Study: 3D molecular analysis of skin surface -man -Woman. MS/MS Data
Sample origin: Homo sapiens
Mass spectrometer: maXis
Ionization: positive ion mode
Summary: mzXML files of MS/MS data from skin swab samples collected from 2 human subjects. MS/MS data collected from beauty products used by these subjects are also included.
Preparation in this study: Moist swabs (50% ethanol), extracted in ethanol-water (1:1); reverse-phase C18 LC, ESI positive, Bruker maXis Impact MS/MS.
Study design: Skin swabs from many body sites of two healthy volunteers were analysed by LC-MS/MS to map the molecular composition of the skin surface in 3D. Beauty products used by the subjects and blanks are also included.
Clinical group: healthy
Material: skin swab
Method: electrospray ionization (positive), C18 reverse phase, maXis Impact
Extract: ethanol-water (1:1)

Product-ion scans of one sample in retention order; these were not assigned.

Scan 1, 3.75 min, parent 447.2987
strong (>30%): 106.0938 107.0861 133.0865 165.0523 171.1022 172.0432 173.0470 175.1397 191.0725 199.1248 221.1427 223.1210 243.1467 275.1121 293.1228 316.1089 331.1532 333.1643 335.1178 363.1721 389.1637 389.2304 391.2064 391.2550 411.2250 419.0953 429.2598 437.1628

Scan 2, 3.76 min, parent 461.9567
strong (>30%): 132.0645 133.0888 133.1071 137.0622 142.9939 146.0898 155.0459 155.0979 159.0535 173.0583 177.1046 188.1049 197.0661 199.1294 200.1314 221.1421 223.0942 232.1279 233.0763 243.1517 277.8255 307.0601 401.0862 409.1935 416.1752 433.6663 449.9753 452.9309

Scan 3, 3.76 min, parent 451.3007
strong (>30%): 215.0621 221.9869 232.1340 272.1461 310.6905 319.1911 393.0876 407.1520 416.1224 435.1471 449.2436
medium (5-30%): 75.9859 155.0558 168.1139 181.0593 205.0914 207.1055 221.1160 221.1367 223.0913 245.1274 249.1067 251.1209 277.1061 296.9995 305.2633 410.1279 431.2417

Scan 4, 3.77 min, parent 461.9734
strong (>30%): 103.1000 124.0807 131.0649 185.0958 188.0997 197.0622 199.1209 219.1233 221.1383 241.0878 243.1532 247.1008 265.1597 273.1618 282.1681 293.1677 325.7023 334.0989 344.1991 351.2125 362.0622 367.2037 388.1633 403.1098 407.2375 419.6867 459.2342 460.2433

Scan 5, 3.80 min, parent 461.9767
strong (>30%): 133.0913 155.0982 165.9435 235.1611 237.1060 255.1043 258.1009 281.1129 287.1205 291.1930 299.1436 308.9816 331.3837 333.2084 351.0971 358.2517 385.1116 389.1800 415.1453 419.1530 426.2517 441.1546 441.2131 442.2253 445.1671 447.2545 459.1235 460.2841

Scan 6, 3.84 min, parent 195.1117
strong (>30%): 135.0753 172.1086 177.1551 193.0888 193.1328

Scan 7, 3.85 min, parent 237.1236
strong (>30%): 146.9379 154.1033 165.9921 173.0157 179.0647 183.9064 185.0795 189.0945 193.2161 195.1001 198.9734 201.0815 205.1828 217.0836 221.1399 235.1365
medium (5-30%): 189.2012

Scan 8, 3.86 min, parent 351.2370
strong (>30%): 349.1953
medium (5-30%): 94.0201 109.0286 144.9520 147.0826 151.0380 154.0513 177.1389 201.1293 229.8807 229.9440 264.7772 271.1587 273.1057 276.0570 282.1511 290.3257 291.1334 304.1691 315.2038 317.2068 319.1912 323.0855 324.1273 331.1510 333.2043 348.1755 348.8889

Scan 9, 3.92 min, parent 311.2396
strong (>30%): 115.0548 127.1126 131.0478 141.0658 149.0101 153.0921 155.1104 181.0675 188.0505 193.1607 203.1382 209.1159 211.1666 215.1731 217.1569 223.0974 227.0592 229.1572 239.0372 253.0833 254.0943 257.1041 284.1336 293.2119 294.2180 295.2088 309.1237 309.1652

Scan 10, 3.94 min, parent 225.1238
strong (>30%): 113.0950 121.1049 123.1149 125.0946 127.0812 149.0951 158.9959 162.8685 163.1150 166.0817 167.0732 173.0130 180.1234 182.9657 192.1497 193.0998 207.1438 209.1498 222.1620 222.1828
medium (5-30%): 205.0573 215.0943

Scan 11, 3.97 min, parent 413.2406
strong (>30%): 127.0946 133.1026 135.1260 147.8486 148.0883 155.0632 187.0719 204.0439 209.0749 209.1539 243.1033 251.1557 257.1358 261.1821 271.1458 273.1122 276.1000 297.0682 299.1263 323.1642 335.1761 359.2161 368.3750 369.1393 375.2524 387.2777 393.1350 397.2219

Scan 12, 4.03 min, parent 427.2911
strong (>30%): 133.1004 162.0696 167.0634 184.1062 198.0929 211.1317 219.0379 247.1508 267.1205 267.1823 275.1223 291.2049 294.9695 335.1800 363.1156 367.2799 374.1256 375.2405 377.1045 392.0628 392.2243 393.2233 393.2616 409.2260 411.2010 412.1782 425.2158 425.2544

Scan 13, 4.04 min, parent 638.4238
strong (>30%): 151.0674 155.0956 167.0758 177.1048 181.0595 250.0469 251.1597 265.1730 268.1656 279.1176 281.0793 309.1898 370.1689 401.1304 442.0492 460.2325 477.2160 504.2732 599.2963 612.9656 617.9026 618.1873 627.6215 631.0313 635.0469 635.3722 635.4098 636.7164

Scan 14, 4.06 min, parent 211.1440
strong (>30%): 111.1102 119.0833 132.1149 135.1214 136.1226 143.0299 147.1164 149.0613 150.0768 151.0894 153.0871 168.0237 168.0756 171.9154 174.0735 175.0792 175.1094 175.1451 181.0916 182.0838 184.0899 186.1042 194.1548 194.8487 196.1342 209.0793 209.1109 209.1641

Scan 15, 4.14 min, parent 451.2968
strong (>30%): 122.0726 125.0834 147.1139 159.8049 177.1073 190.1109 210.1293 213.1286 225.0574 260.1154 262.1188 323.2357 333.2406 335.1818 343.1288 349.2011 365.2039 369.6556 370.7124 393.2257 413.2573 431.2660 433.1940 433.2834 448.2967 449.0723 449.2108 449.2529

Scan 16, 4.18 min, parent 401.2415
strong (>30%): 123.0399 133.1004 147.0875 151.0430 163.0719 165.1343 205.0403 213.1067 223.1094 225.0755 227.1251 244.1037 247.1790 251.1591 280.0660 281.1728 289.0761 293.2052 321.2034 330.2108 347.1814 357.1299 365.1359 383.2043 383.2781 384.3425 385.2228 387.2393

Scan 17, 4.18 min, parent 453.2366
strong (>30%): 451.2666
medium (5-30%): 75.0056 122.0353 143.0679 149.0538 181.0408 187.1456 209.0779 225.1127 250.1666 261.1104 278.0846 279.1043 288.8969 311.2207 334.2371 338.2000 358.2703 374.8818 393.2388 414.1320 414.2617 415.2339 419.2791 433.2581 434.2264 451.1290 451.3530

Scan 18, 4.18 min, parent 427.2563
strong (>30%): 112.8667 123.0443 135.1030 147.1020 147.1237 157.0073 163.0795 200.9856 204.0697 223.1361 227.1152 239.1228 246.0852 264.8390 280.3058 345.2448 353.1583 355.2257 380.1366 381.1694 385.1895 395.2769 401.1225 413.2213 424.3513 425.1224 425.2012 425.2458

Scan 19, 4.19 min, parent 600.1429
strong (>30%): 102.0682 125.0969 133.0981 134.0879 143.1067 155.0935 168.1064 221.1389 243.1492 254.1436 261.1051 270.8282 280.1559 283.1718 309.1965 314.6955 320.1806 338.8773 344.2139 397.2220 480.6610 584.3419 589.3556 594.5703 596.6188 597.2471 597.3411 598.5897

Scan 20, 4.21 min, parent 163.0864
strong (>30%): 103.0516 105.0342 122.0640 135.1077 145.0384
medium (5-30%): 138.9889 139.0272

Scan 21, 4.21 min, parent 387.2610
strong (>30%): 105.0674 111.1229 125.0925 153.0627 186.0502 190.0563 206.0904 209.1125 224.1719 229.1453 238.0200 242.1117 249.2139 257.1904 289.1169 293.0792 295.2227 316.1341 323.1038 324.1062 348.0943 349.1310 369.1436 369.2261 372.2395 385.1155 385.2284 385.2834

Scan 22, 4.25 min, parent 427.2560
strong (>30%): 425.2513
medium (5-30%): 123.0476 154.0909 155.0958 162.0771 207.0999 237.0751 237.1548 242.1269 268.0742 299.2021 302.0073 319.1663 331.1298 345.1484 348.3279 367.1005 369.1868 371.1802 381.6821 385.1818 393.7035 394.0906 395.1778 395.2870 407.2127 407.2877 409.0970

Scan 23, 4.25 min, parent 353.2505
strong (>30%): 185.0605 189.1217 191.1056 193.0473 195.0432 197.0969 207.1342 218.1698 220.0964 235.1791 243.0658 266.1358 267.1627 273.1057 275.1717 279.1108 305.0862 309.2226 310.9538 323.1929 325.7488 333.2117 335.2017 344.7418 351.2068
medium (5-30%): 197.1277 245.7604 335.2491

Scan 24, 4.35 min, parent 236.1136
strong (>30%): 125.0968 127.8991 129.0336 155.0633 163.0768 163.9803 164.9884 169.0183 183.0329 184.0494 194.0606 194.1216 200.1455 205.9816 209.0548 223.0557 224.0823
medium (5-30%): 153.0132

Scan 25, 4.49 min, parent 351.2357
strong (>30%): 152.1134 185.1253 188.9957 200.8752 251.0987 271.0898 285.1909 327.1472 332.2312 335.1467 349.1937
medium (5-30%): 133.0979 152.0619 208.0975 208.8331 231.1404 235.0629 253.1400 265.1527 267.1526 268.0186 269.0785 286.2505 297.0885 304.2244 304.9051 333.2985 336.1895

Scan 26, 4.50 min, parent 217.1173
strong (>30%): 92.1060 156.9946 158.1487 174.0011 176.0573 177.0948 197.8378 199.1331 201.1150 208.0803 209.1322 215.0473 215.0880 215.1524
medium (5-30%): 178.9313

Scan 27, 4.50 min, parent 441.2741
strong (>30%): 79.0785 111.0828 187.0745 191.0146 195.8248 207.1741 209.1553 215.1436 217.1595 220.1759 267.1136 268.0837 271.1619 291.0822 293.1842 295.0750 307.1959 322.1523 353.0941 358.1454 366.2275 409.2817 415.1606 421.2897 423.1503 425.2570 425.3022 439.2204

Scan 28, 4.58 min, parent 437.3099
strong (>30%): 120.0888 137.0950 144.1147 211.1086 211.1491 224.0705 250.1854 255.2281 326.8670 333.1392 389.1165 407.1393 434.9316 435.2378 435.2715 435.3957
medium (5-30%): 100.9892 238.0848 246.1257 283.3192 303.2364 324.1060 359.2239 387.1370 403.1297 418.2528 434.2720 435.1981

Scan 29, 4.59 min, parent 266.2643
strong (>30%): 75.1038 123.0752 149.0465 165.0984 169.0598 174.9866 177.0465 177.1260 205.0545 221.1073 222.1502 223.0796 225.1531 229.1181 233.1450 262.1641 263.1607 264.0654 264.1308
medium (5-30%): 200.1344

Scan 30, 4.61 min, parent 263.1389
strong (>30%): 156.0611 221.1161 236.1231 261.1295
medium (5-30%): 120.0778 162.0011 203.0361 212.9137 223.0646 224.0644 261.3076
